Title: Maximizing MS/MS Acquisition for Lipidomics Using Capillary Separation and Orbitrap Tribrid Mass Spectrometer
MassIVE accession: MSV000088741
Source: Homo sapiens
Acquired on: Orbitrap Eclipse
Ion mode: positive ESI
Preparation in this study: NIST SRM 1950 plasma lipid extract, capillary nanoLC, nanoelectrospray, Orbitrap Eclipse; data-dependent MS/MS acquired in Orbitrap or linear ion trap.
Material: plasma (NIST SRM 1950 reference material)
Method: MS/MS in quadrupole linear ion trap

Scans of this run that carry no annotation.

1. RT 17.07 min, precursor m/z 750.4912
<moz>85.9980 122.9561 184.1000 184.9030 185.2300 186.1610 245.0590 324.0271 376.9960 399.1511 410.1021 421.2790 437.1320 444.4090 455.3230 517.4830 534.2720 549.2441 569.3690 578.2380 594.3931 648.2020 663.5210 692.3390 692.9051 693.4460 717.4710 734.1360</moz>
<height>0.056 0.060 1.000 0.108 0.061 0.129 0.036 0.030 0.032 0.066 0.076 0.077 0.040 0.032 0.036 0.037 0.039 0.040 0.212 0.032 0.050 0.030 0.061 0.033 0.035 0.079 0.076 0.049</height>

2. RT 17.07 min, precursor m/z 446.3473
<moz>56.9540 66.9720 73.0910 81.0101 86.9530 95.0610 99.0691 102.0780 113.0611 119.0490 123.0370 149.0050 167.0280 184.1521 186.2120 187.0640 202.1320 203.0200 204.0121 205.1181 215.1301 271.1400 299.2520 335.1900 359.0911 359.8610 360.2380 411.2661</moz>
<height>0.104 0.145 0.128 0.098 0.127 0.138 0.551 0.134 0.099 0.134 0.153 0.102 0.100 0.116 0.096 0.365 0.108 0.260 0.304 0.124 0.138 0.128 1.000 0.115 0.165 0.308 0.212 0.754</height>

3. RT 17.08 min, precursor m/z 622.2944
<moz>71.0090 86.0571 184.0741</moz>
<height>0.024 0.025 1.000</height>

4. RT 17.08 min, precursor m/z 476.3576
<moz>56.9150 72.9121 91.1161 117.0841 149.0331 159.0410 167.0250 197.1301 221.1391 225.0060 227.0270 239.0950 265.2040 281.1000 295.0140 299.0991 308.0921 313.1771 327.3210 339.2470 355.1610 363.1660 364.1960 369.0811 381.2851 403.2640 420.2430 441.2510</moz>
<height>0.055 0.072 0.062 0.243 0.328 0.076 0.300 0.039 0.434 0.522 0.067 0.608 0.067 0.093 0.388 0.471 0.055 0.180 0.042 0.159 0.089 0.126 0.245 0.443 1.000 0.048 0.306 0.091</height>

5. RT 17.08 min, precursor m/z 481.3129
<moz>56.9910 85.0960 86.0901 88.0730 89.0450 95.0510 104.0861 124.9330 133.0891 177.0500 183.9870 195.1870 283.1780 341.3440 421.3781 422.3460 464.3750 465.1240 465.4780</moz>
<height>0.028 0.044 0.045 0.028 0.191 0.020 1.000 0.022 0.195 0.072 0.231 0.022 0.189 0.311 0.045 0.397 0.067 0.021 0.021</height>

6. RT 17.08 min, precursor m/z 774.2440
<moz>81.0720 95.1060 97.0150 119.0200 121.0851 184.0500 250.2590 251.1980 252.1960 253.2251 254.1260 260.2161 261.2770 278.1920 279.1461 296.1820 297.2161 513.9140</moz>
<height>0.024 0.033 0.030 0.077 0.026 0.027 0.035 0.046 0.611 1.000 0.051 0.038 0.054 0.141 0.251 0.083 0.121 0.021</height>

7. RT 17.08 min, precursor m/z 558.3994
<moz>66.9951 85.0020 88.9720 95.0000 102.0500 104.0490 111.1491 113.0720 133.1010 184.2090 187.1431 299.2040 313.1640 358.9840 383.2140 411.3040 425.3000 499.2930 540.4440 558.4000</moz>
<height>0.112 0.053 0.028 0.076 0.035 0.072 0.021 0.071 0.022 0.021 0.026 0.311 0.049 0.023 0.035 1.000 0.064 0.032 0.026 0.192</height>

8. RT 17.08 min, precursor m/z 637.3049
<moz>71.0470 132.9331 183.9510 185.0160 203.1221 211.0120 219.1291 285.8120 286.2070 318.2020 365.2591 395.1520 433.1631 505.8170 515.3961 526.0280 526.4901 527.2380 557.5771 579.3931 582.2830 583.2601 586.6000 603.3210 621.2891 621.7380 622.3141 622.7230</moz>
<height>0.041 0.037 0.223 0.050 0.039 0.052 0.061 0.046 1.000 0.034 0.057 0.045 0.045 0.040 0.067 0.036 0.053 0.075 0.035 0.057 0.088 0.538 0.071 0.046 0.134 0.045 0.236 0.062</height>

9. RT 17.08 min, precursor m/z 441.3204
<moz>56.9520 69.0651 72.9730 91.0530 95.0340 109.0731 119.0951 135.1230 149.0701 159.0610 165.0690 166.9050 177.1720 181.0300 203.0800 221.0610 229.0040 238.9901 285.0880 287.1570 299.0521 313.2080 331.0530 341.2701 343.3401 369.2850 383.4070 387.2080</moz>
<height>0.131 0.082 0.111 0.097 0.135 0.079 0.102 0.091 0.264 0.154 0.081 0.148 0.083 0.385 0.139 0.615 0.084 0.780 0.176 0.200 0.194 0.112 0.107 0.081 0.102 0.123 0.204 1.000</height>

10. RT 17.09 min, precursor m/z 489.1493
<moz>73.9970 81.0750 83.1181 95.0820 105.0220 119.1490 120.1570 123.1470 133.0740 135.0170 148.9730 233.1430 251.0251 291.1500 303.1360 348.3160 359.0170 359.3531 377.1440 393.0550 401.0550 411.0851 415.2450 418.9610 432.9590 433.3231 453.2890 471.2080</moz>
<height>0.318 0.154 0.150 0.159 0.925 0.295 0.188 0.812 0.112 0.129 0.194 0.438 0.130 0.113 0.384 0.225 0.528 0.282 0.202 0.129 0.167 1.000 0.632 0.206 0.206 0.403 0.164 0.157</height>

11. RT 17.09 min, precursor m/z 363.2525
<moz>56.9901 81.0151 83.0670 84.0100 93.0350 95.0780 97.0991 102.1030 109.0910 121.1421 123.0471 133.0531 143.0970 145.0401 149.0020 177.1231 195.0201 202.0851 203.1830 216.0760 217.2280 245.1210 251.0800 284.0980 289.0790 302.2921 307.1300 345.1891</moz>
<height>0.222 0.485 0.076 0.112 0.073 0.168 0.101 0.156 0.191 0.113 0.391 0.093 0.164 0.089 1.000 0.077 0.120 0.413 0.070 0.107 0.085 0.105 0.778 0.081 0.077 0.075 0.657 0.148</height>

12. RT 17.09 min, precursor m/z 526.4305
<moz>60.0561 81.0140 88.0931 89.0981 102.1310 104.1180 123.1050 133.0831 177.0600 184.0240 184.9890 185.9740 221.1220 269.2500 309.3000 326.2550 327.1940 334.8270 375.9360 385.1840 400.2191 466.4090 473.3541 508.4060</moz>
<height>0.021 0.022 0.026 0.163 0.093 0.223 0.063 0.190 0.067 1.000 0.472 0.317 0.022 0.037 0.020 0.346 0.126 0.025 0.032 0.037 0.040 0.026 0.043 0.111</height>

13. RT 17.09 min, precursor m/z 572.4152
<moz>67.0011 71.0520 81.0530 85.0640 88.0671 89.0180 95.0820 97.0750 99.0520 104.1320 123.1571 133.0410 135.0761 146.9200 159.0241 184.0200 211.2120 217.0240 286.2200 327.2101 396.2440 397.3791 398.1250 411.1750 425.3930 501.4110 513.3780 554.5720</moz>
<height>0.095 0.054 0.062 0.038 0.039 0.059 0.218 0.043 0.032 0.162 0.061 0.080 0.028 0.034 0.053 0.356 0.045 0.029 0.152 0.412 0.034 0.743 0.040 0.062 1.000 0.029 0.064 0.067</height>

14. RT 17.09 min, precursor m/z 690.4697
<moz>81.0090 86.0220 123.1430 184.1360 185.0901 186.0290 196.1350 214.2061 632.1500</moz>
<height>0.024 0.034 0.027 1.000 0.264 0.101 0.131 0.022 0.022</height>

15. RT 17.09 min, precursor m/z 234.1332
<moz>54.9040 56.9700 69.0600 70.9120 83.0441 84.9600 89.0470 93.0311 99.0281 101.1261 109.0501 111.0570 116.8780 122.0811 128.9910 146.9170 149.1080 155.0540 173.0161 177.1060 177.9610 195.8221 204.0240 206.1320 216.1630 216.8761 217.2010 218.9930</moz>
<height>0.164 0.043 0.038 0.084 0.086 0.081 0.119 0.064 0.055 0.083 0.037 0.538 0.032 0.039 0.125 0.059 0.041 0.753 1.000 0.046 0.049 0.035 0.030 0.042 0.049 0.315 0.383 0.040</height>

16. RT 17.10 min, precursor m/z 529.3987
<moz>86.0981 104.1121 184.0341 258.1100 346.3451 511.4360</moz>
<height>0.046 0.779 1.000 0.023 0.034 0.188</height>

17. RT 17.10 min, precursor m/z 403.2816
<moz>56.9440 73.0180 81.0770 82.9921 91.1021 99.0500 100.0530 129.1110 149.0280 149.9450 164.9960 167.0601 171.1020 185.0790 221.0540 222.1190 225.0300 226.0240 226.8780 239.0950 240.0670 291.0551 295.0781 296.0420 299.9550 314.1240 347.2350 385.2201</moz>
<height>0.149 0.158 0.140 0.145 0.110 1.000 0.272 0.257 0.323 0.126 0.127 0.194 0.765 0.165 0.310 0.431 0.754 0.944 0.146 0.333 0.498 0.146 0.192 0.808 0.333 0.275 0.378 0.166</height>

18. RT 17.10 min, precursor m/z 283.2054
<moz>54.9761 57.0191 69.0551 71.0480 81.0670 83.1040 85.1161 88.0960 95.0920 97.1040 107.1030 109.1060 111.0850 121.1571 133.1100 135.1190 141.9921 147.1120 149.1071 265.2370</moz>
<height>0.141 0.083 0.067 0.051 0.037 0.056 0.030 0.411 0.041 0.059 0.023 0.030 0.034 0.048 0.021 0.035 1.000 0.021 0.024 0.030</height>

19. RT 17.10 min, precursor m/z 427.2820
<moz>56.9831 71.0780 81.1060 97.1230 111.1520 121.1330 139.1611 149.1021 157.1310 167.1790 185.1830 203.1120 324.3411</moz>
<height>0.093 0.156 0.036 0.031 0.021 0.126 0.315 0.032 0.026 0.026 0.302 1.000 0.092</height>

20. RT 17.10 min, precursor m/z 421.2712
<moz>56.9481 68.9621 81.0300 83.0321 85.0550 89.1061 95.0441 97.0850 99.0540 107.1141 109.1250 113.0381 123.0950 133.1420 137.0620 141.1210 149.0970 150.9771 154.9720 165.0911 168.9881 171.0741 172.0981 178.9341 361.2310 365.1210 385.2380 403.3860</moz>
<height>0.245 0.095 0.183 0.100 0.132 0.091 0.186 0.083 0.082 0.056 0.207 0.165 0.125 0.065 0.074 0.088 0.094 0.328 0.324 0.042 1.000 0.426 0.298 0.116 0.086 0.279 0.067 0.217</height>

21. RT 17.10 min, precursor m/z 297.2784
<moz>54.9011 57.0731 69.0171 70.9771 73.0180 81.0350 83.0950 85.1000 91.0960 92.9810 95.0900 97.1040 109.1391 111.0790 121.0940 123.0770 133.0260 135.0820 149.0950 213.1140 225.0661 226.0051 227.0670 228.9910 241.1370 279.2890 281.0090 282.9760</moz>
<height>0.368 0.643 0.522 0.400 0.297 0.436 0.386 0.273 0.282 0.204 0.494 0.416 0.276 0.269 0.287 0.173 0.368 0.264 0.219 0.189 0.434 0.223 1.000 0.268 0.391 0.361 0.266 0.290</height>

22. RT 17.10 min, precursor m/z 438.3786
<moz>56.9640 70.9680 81.1110 89.0570 95.0700 97.0620 102.0750 109.0860 111.0380 123.0891 133.0811 150.9870 155.0320 168.2091 177.1340 184.1381 232.0350 239.1170 266.2031 267.1880 284.1820 364.3000 378.2980 382.2460 402.2030 403.3841 420.2560 421.2491</moz>
<height>0.309 0.214 0.128 0.764 0.142 0.129 0.096 0.114 0.147 0.138 0.628 0.115 1.000 0.110 0.166 0.104 0.078 0.577 0.094 0.241 0.133 0.127 0.230 0.314 0.095 0.080 0.272 0.265</height>

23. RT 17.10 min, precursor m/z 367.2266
<moz>56.9890 58.9331 69.0530 81.0891 83.0340 84.0151 85.1050 95.0330 97.0760 111.1260 121.0891 122.8940 137.1090 162.9320 197.0161 202.0650 202.8981 237.0960 244.0290 255.0470 283.2390 307.0901 309.1100 311.2531 325.0380 332.2541 349.0590 349.4011</moz>
<height>0.178 0.042 0.036 0.029 0.043 0.024 0.035 0.061 0.039 0.022 0.044 0.034 0.025 0.023 1.000 0.025 0.021 0.044 0.036 0.110 0.039 0.029 0.024 0.501 0.022 0.026 0.061 0.079</height>

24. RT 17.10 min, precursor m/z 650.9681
<moz>184.1330 249.0271 328.0590 358.7640 382.7340 398.0530 423.8290 424.7810 439.7470 466.4400 466.9040 468.0031 481.8130 485.1360 508.4360 508.8660 512.7880 513.5610 523.8730 526.4610 531.3000 541.3651 550.9771 555.7161 561.7930 582.9191 595.1500 605.4211</moz>
<height>0.102 0.058 0.061 0.073 0.265 0.083 0.066 0.309 0.090 0.067 0.357 0.083 0.123 0.080 0.108 0.607 0.069 0.059 0.259 0.090 0.064 0.067 1.000 0.080 0.105 0.209 0.078 0.066</height>

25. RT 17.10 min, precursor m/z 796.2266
<moz>119.1200 125.1450 157.0211 166.1191 184.0520 184.9721 216.1261 286.9930 317.0760 319.1761 325.7501 361.0020 385.2501 389.3210 405.4480 421.1470 428.0460 433.4131 455.0840 512.7860 514.1420 517.9840 576.6570 604.1511 615.2791 729.3690 735.1770 737.0831</moz>
<height>0.290 0.305 0.298 0.444 0.807 0.385 0.375 0.357 0.310 0.361 1.000 0.377 0.286 0.372 0.298 0.311 0.398 0.388 0.388 0.775 0.302 0.558 0.518 0.409 0.286 0.554 0.300 0.295</height>

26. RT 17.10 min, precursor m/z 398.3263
<moz>57.0060 67.0480 69.0400 70.9891 80.9940 83.1110 93.0671 95.0940 97.1320 106.9990 109.0911 119.0190 121.0041 123.0461 131.1280 133.0120 135.1110 145.0381 149.1720 163.1100 177.0880 184.1420 191.1840 271.2820 289.2600 363.2080 380.3910 381.2821</moz>
<height>0.305 0.248 0.187 0.210 0.450 0.305 0.171 0.475 0.170 0.248 0.341 0.151 0.245 0.260 0.224 0.164 0.254 0.157 0.170 0.239 0.311 0.236 0.292 0.338 1.000 0.286 0.179 0.151</height>

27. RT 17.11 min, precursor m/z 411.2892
<moz>56.9950 66.9911 68.9760 71.0490 81.0210 83.0320 85.1151 95.0470 97.1050 109.0310 113.0310 123.0770 131.1310 133.0831 137.1210 174.9040 203.1410 207.0900 225.2100 299.2830 315.3621 327.1440 329.2991 351.3710 355.2890 369.2570 375.3300 393.2980</moz>
<height>0.373 1.000 0.156 0.291 0.293 0.170 0.560 0.506 0.131 0.209 0.424 0.163 0.076 0.087 0.080 0.045 0.046 0.051 0.227 0.131 0.045 0.137 0.045 0.044 0.971 0.042 0.051 0.102</height>

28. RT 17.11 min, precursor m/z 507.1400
<moz>74.0621 85.9400 104.0871 123.0581 124.0550 125.0141 184.0700 381.6591 411.9780</moz>
<height>0.029 0.031 1.000 0.192 0.049 0.030 0.170 0.026 0.031</height>

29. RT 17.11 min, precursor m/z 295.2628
<moz>55.0280 56.9810 68.9751 71.0810 73.0601 81.0820 85.0530 90.9810 95.0691 97.0640 109.0831 121.1100 123.1460 133.0760 137.0930 151.1440 155.0430 160.9721 162.0100 165.1210 193.0741 211.0041 221.1360 224.9991 226.9881 239.1420 249.2050 277.2070</moz>
<height>0.029 0.170 0.049 0.036 0.215 0.063 0.043 0.227 0.080 0.025 0.055 0.031 0.043 0.040 0.044 0.028 0.022 0.023 0.023 0.030 0.035 0.023 0.063 1.000 0.170 0.060 0.029 0.060</height>

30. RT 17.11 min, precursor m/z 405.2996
<moz>56.9001 71.0220 80.9990 83.0360 85.0310 95.1070 97.1110 107.0391 109.0870 111.1180 121.0400 123.1230 127.0940 130.9570 135.0260 148.9770 163.0921 165.0621 239.1320 250.9880 261.1091 297.9650 313.2321 349.1880 363.1790 369.2631 377.4110 387.1821</moz>
<height>0.778 0.765 0.404 0.428 0.875 0.967 0.384 0.268 0.467 0.629 0.297 0.518 0.335 0.293 0.470 0.784 0.247 0.249 0.389 0.264 0.250 0.265 1.000 0.530 0.531 0.341 0.259 0.394</height>

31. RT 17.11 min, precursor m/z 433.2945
<moz>56.9661 71.0720 72.0540 85.0791 88.0380 97.0600 119.0270 120.0660 120.9671 122.9910 134.9131 136.0520 141.0061 142.0850 149.0041 150.0270 171.1610 185.0641 190.8870 202.0831 247.2181 265.2761 284.7700 287.1011 339.3030 343.2761 398.4660 399.3961</moz>
<height>0.345 0.524 0.122 0.249 0.145 0.111 0.603 0.468 0.178 0.231 0.195 0.151 0.456 0.239 0.242 0.120 1.000 0.635 0.128 0.115 0.185 0.153 0.123 0.175 0.212 0.767 0.122 0.225</height>

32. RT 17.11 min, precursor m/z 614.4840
<moz>86.9640 89.0751 116.9831 123.0431 133.0430 174.9380 177.0250 195.0411 212.9620 215.1311 221.1350 223.1580 227.1690 283.2220 312.6970 343.1760 347.2620 355.1991 357.1501 397.7951 415.1910 425.3230 439.3140 464.4260 466.7550 546.2260 596.2550 597.2921</moz>
<height>0.186 0.955 0.078 0.145 1.000 0.068 0.471 0.099 0.068 0.091 0.070 0.112 0.083 0.076 0.076 0.098 0.070 0.073 0.117 0.115 0.430 0.135 0.102 0.068 0.102 0.102 0.070 0.117</height>

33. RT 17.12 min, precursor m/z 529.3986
<moz>86.0591 104.0770 105.0660 184.0611 185.0710 258.2130 347.3411 471.3311 512.4600</moz>
<height>0.052 0.772 0.209 1.000 0.285 0.023 0.027 0.023 0.251</height>

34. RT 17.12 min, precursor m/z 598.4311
<moz>102.0830 123.1131 283.2971 300.2970 340.3380 366.3651</moz>
<height>0.024 0.144 0.106 0.032 1.000 0.045</height>

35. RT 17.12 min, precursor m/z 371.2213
<moz>57.0370 71.0390 73.0161 91.0851 101.0871 111.0820 129.0571 147.0500 149.0161 269.0380 284.9940 301.1641 309.3710 315.1520 319.1480 355.1511</moz>
<height>0.025 0.036 0.094 0.090 0.077 0.124 0.151 0.062 0.024 0.022 0.139 1.000 0.054 0.022 0.208 0.052</height>

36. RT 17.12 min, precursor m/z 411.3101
<moz>56.9421 66.9861 68.9341 71.0681 80.9681 83.0551 85.0701 95.0300 97.1131 109.0730 111.0081 113.1030 123.0571 131.0070 133.0770 137.1380 151.0810 175.0640 225.1650 270.2921 272.9860 295.2541 299.2940 326.9940 355.2550 369.0751 375.3701 393.3850</moz>
<height>0.288 1.000 0.179 0.344 0.215 0.195 0.461 0.499 0.143 0.239 0.080 0.444 0.245 0.058 0.064 0.068 0.070 0.056 0.170 0.083 0.044 0.036 0.096 0.110 0.463 0.044 0.064 0.095</height>

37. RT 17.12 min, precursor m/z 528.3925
<moz>86.9960 88.0350 104.1281 133.1561 184.0860 328.3020 345.3420 457.3200 510.4620</moz>
<height>0.020 0.127 0.691 0.025 1.000 0.024 0.036 0.033 0.186</height>

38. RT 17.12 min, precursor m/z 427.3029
<moz>57.0111 57.9221 69.0480 71.0770 71.9820 81.0950 84.9660 95.0660 97.0820 121.1161 122.1130 123.0910 139.0580 140.1241 149.1310 150.1030 157.1530 167.0850 185.1080 186.1160 203.1310 204.1351 205.1180 324.4040 325.3720 372.0381</moz>
<height>0.120 0.025 0.027 0.192 0.058 0.056 0.024 0.033 0.048 0.143 0.059 0.021 0.346 0.179 0.022 0.022 0.023 0.024 0.279 0.188 1.000 0.624 0.029 0.025 0.142 0.020</height>

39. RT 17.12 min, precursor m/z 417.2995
<moz>56.9410 69.0530 71.0370 72.9970 81.0290 83.0421 85.1120 97.0971 107.0501 109.1180 119.1250 121.0290 123.0781 133.0870 135.0540 148.9700 151.1040 171.1011 185.1320 247.2450 304.9590 315.1951 346.9930 357.1841 361.2281 381.4610 389.2250 399.3051</moz>
<height>0.183 0.312 0.239 0.053 0.056 0.170 0.155 0.069 0.055 0.075 0.892 0.221 0.170 0.055 0.048 0.976 0.048 0.054 0.064 0.049 0.169 0.066 0.079 0.076 1.000 0.063 0.503 0.166</height>

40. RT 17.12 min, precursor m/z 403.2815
<moz>56.9390 99.0290 100.0100 101.0130 123.0540 149.0220 150.9980 202.0410 221.0480 222.0680 222.9740 225.1420 226.0571 227.0320 228.9261 238.8260 239.1360 240.0900 241.0111 243.0821 294.9430 296.2391 297.0800 299.0351 301.0010 315.1201 348.1940 386.2940</moz>
<height>0.245 0.737 0.241 0.311 0.213 0.218 0.305 0.167 0.277 0.209 0.398 0.635 0.261 1.000 0.179 0.179 0.226 0.299 0.461 0.161 0.192 0.156 0.648 0.180 0.484 0.191 0.196 0.220</height>

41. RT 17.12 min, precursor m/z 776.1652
<moz>80.9921 95.0740 137.1720 198.1581 253.1321 254.2190 280.1100 356.7710 384.7120 399.4111 426.7950 441.7710 468.7830 469.1341 483.6901 484.0790 495.8720 510.8560 511.3390 514.9000 542.9170 553.0161 563.9970 578.5930 579.0320 591.9720 606.0360 716.0131</moz>
<height>0.174 0.170 0.364 0.954 0.104 0.123 0.105 0.202 0.406 0.164 0.443 0.245 0.304 0.251 0.104 0.118 0.111 1.000 0.129 0.399 0.519 0.241 0.184 0.129 0.265 0.141 0.407 0.501</height>

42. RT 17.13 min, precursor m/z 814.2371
<moz>104.0100 111.0080 138.1011 183.0411 183.9570 224.9310 228.0540 307.0980 328.1920 334.1730 395.0900 458.3441 487.1980 552.3121 629.5330 631.5740 641.0570 684.5911 712.9960 713.3210 725.7060 726.8701 727.2470 728.5920 755.0950 779.4901 797.0880 797.4030</moz>
<height>0.102 0.119 0.090 0.123 0.319 0.118 0.090 0.091 0.258 0.110 0.091 0.097 0.118 0.102 0.092 0.101 0.097 0.092 0.110 0.119 0.152 0.240 1.000 0.117 0.139 0.191 0.180 0.118</height>

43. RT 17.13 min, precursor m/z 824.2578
<moz>184.1190 211.2280 252.1410 286.7951 302.2310 310.1370 324.1060 325.2640 337.3150 340.3060 345.0130 453.5171 465.2970 474.0650 486.2801 486.9270 498.2701 552.6830 583.3521 599.5660 635.7740 654.0391 686.1840 688.4901 708.2441 719.4520 750.2710 806.3100</moz>
<height>1.000 0.132 0.158 0.150 0.158 0.167 0.144 0.152 0.132 0.150 0.166 0.213 0.179 0.147 0.146 0.140 0.208 0.169 0.143 0.190 0.133 0.218 0.133 0.132 0.188 0.152 0.128 0.139</height>

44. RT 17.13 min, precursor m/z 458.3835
<moz>57.0120 71.0270 72.9710 83.0770 95.1280 109.1330 123.0890 127.1360 128.1490 146.9930 148.9521 167.0260 203.1400 221.1200 225.0240 239.0240 280.9611 295.1451 299.0781 308.2470 309.2820 313.2180 339.2401 347.2201 373.1470 381.3440 403.2491 441.3600</moz>
<height>0.029 0.025 0.025 0.050 0.037 0.296 0.029 1.000 0.441 0.032 0.092 0.080 0.041 0.101 0.126 0.093 0.024 0.031 0.115 0.030 0.133 0.057 0.026 0.092 0.072 0.115 0.219 0.027</height>

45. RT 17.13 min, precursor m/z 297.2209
<moz>54.9210 56.9440 69.0330 71.0440 73.0881 81.0000 83.0030 85.0480 91.0851 93.0590 95.0301 97.0680 107.0281 111.1100 121.1190 123.0331 133.0950 135.0341 139.1181 149.0850 187.1281 213.2050 225.0511 227.0060 241.1170 279.2690 280.9880 283.0990</moz>
<height>0.505 0.541 0.484 0.265 0.216 0.383 0.338 0.170 0.266 0.144 0.370 0.374 0.118 0.230 0.243 0.132 0.353 0.151 0.129 0.138 0.125 0.127 0.406 1.000 0.296 0.276 0.177 0.250</height>

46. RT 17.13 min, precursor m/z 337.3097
<moz>55.0601 56.9360 66.9201 81.0561 83.1031 85.0861 87.0280 93.1301 95.0420 97.0530 98.9580 109.1230 111.1330 121.0671 123.1170 125.0410 135.1141 137.0580 151.0920 161.0240 163.0861 175.1091 221.2150 249.1590 263.1681 277.2030 281.2041 319.2510</moz>
<height>0.215 0.372 0.235 0.693 0.541 0.132 0.160 0.098 1.000 0.482 0.098 0.674 0.202 0.148 0.296 0.118 0.124 0.298 0.155 0.119 0.134 0.093 0.116 0.238 0.102 0.206 0.284 0.296</height>

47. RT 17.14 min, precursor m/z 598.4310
<moz>81.0151 102.0471 123.1021 124.1650 283.2710 284.2870 300.2921 340.3620 341.3401 342.1390 366.2521 367.3541 423.4471</moz>
<height>0.028 0.039 0.166 0.051 0.078 0.103 0.028 0.601 1.000 0.021 0.020 0.037 0.023</height>

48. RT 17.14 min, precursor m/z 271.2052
<moz>54.9551 57.0690 68.9970 71.0650 81.0461 85.0831 88.0561 95.0760 109.1000 119.0370 123.1290 133.1210 141.9590 145.0800 147.0910 159.1620 161.0021 168.9770 173.0501 183.1160 187.0880 189.0581 197.1230 201.1310 211.0950 215.2090 229.1090 253.1970</moz>
<height>0.263 1.000 0.373 0.218 0.166 0.197 0.291 0.437 0.536 0.167 0.170 0.201 0.296 0.371 0.677 0.571 0.205 0.259 0.457 0.245 0.331 0.280 0.408 0.351 0.522 0.943 0.705 0.691</height>

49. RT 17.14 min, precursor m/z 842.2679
<moz>80.9700 137.1180 165.0050 321.2721 569.9170 584.1890 598.0580 612.2230 626.0530 627.1240 640.2110 653.9371 668.0651 669.2120 682.1670 683.3110 684.1151 696.1611 710.0500 712.2720 752.2051 753.1271 766.2400 780.3940 782.2280 796.2571 810.2720 824.2870</moz>
<height>0.090 0.102 0.767 0.267 0.105 0.115 0.106 0.174 0.108 0.108 0.125 0.198 0.129 0.135 0.274 0.141 0.103 0.566 0.088 0.764 0.112 0.092 0.118 0.155 0.525 1.000 0.127 0.642</height>

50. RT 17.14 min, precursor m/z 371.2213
<moz>57.0160 70.9951 72.9390 74.0371 91.0201 92.1271 95.1261 101.0880 110.9800 111.9770 129.0410 130.0330 147.0271 149.0570 167.0550 245.1510 263.2580 269.9850 284.9430 286.0660 301.1880 302.1100 302.8500 310.3350 319.2220 320.1270 354.3230 356.1281</moz>
<height>0.034 0.035 0.096 0.040 0.096 0.030 0.026 0.064 0.077 0.033 0.113 0.037 0.061 0.027 0.023 0.027 0.034 0.033 0.080 0.151 0.308 1.000 0.025 0.023 0.073 0.202 0.024 0.054</height>

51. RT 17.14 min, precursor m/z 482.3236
<moz>57.0410 71.0830 85.0770 89.0481 104.1010 123.0970 184.1330 202.1200 216.1800 341.2820 342.4070 391.6801 423.2380 447.3730 465.3510</moz>
<height>0.028 0.024 0.024 0.022 0.059 0.031 0.037 0.031 0.027 0.145 1.000 0.022 0.023 0.023 0.020</height>
